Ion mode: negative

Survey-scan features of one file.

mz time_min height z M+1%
273.964 0.71 2.3e2 - -
501.926 0.71 2.1e2 - -
272.960 0.72 6.7e2 - -
288.938 0.72 3.6e2 1 22
500.922 0.72 2.9e2 - -
114.988 0.72 2.7e2 - -
402.920 0.72 2.5e2 - -
274.960 0.72 2.3e2 - -
516.898 0.72 2.2e2 1 50
174.956 0.72 2.1e2 - -
386.944 0.72 1.9e2 - -
630.877 0.72 1.2e2 - -
614.905 0.72 1.0e2 - -
418.896 0.72 7.8e1 - -
746.860 0.72 7.3e1 - -
304.919 0.72 5.7e1 - -
617.892 0.72 5.2e1 - -
618.894 0.72 5.0e1 - -
648.861 0.72 4.8e1 - -
388.939 0.73 1.0e2 - -
130.983 0.74 6.0e1 - -
116.987 0.74 5.1e1 - -
158.978 0.76 7.4e2 - -
326.904 0.76 6.2e2 - -
160.979 0.76 1.7e2 - -
159.982 0.76 1.6e2 - -
190.928 0.77 6.2e1 - -
296.883 0.78 1.4e3 - -
380.845 0.78 1.2e3 - -
548.767 0.78 9.6e2 - -
632.731 0.78 7.8e2 - -
716.691 0.78 6.8e2 - -
800.657 0.78 6.5e2 - -
884.620 0.78 5.3e2 - -
718.694 0.78 5.1e2 - -
802.654 0.78 5.0e2 1 13
550.768 0.78 4.9e2 - -
212.922 0.78 4.7e2 - -
634.728 0.78 4.4e2 - -
886.621 0.78 4.4e2 - -
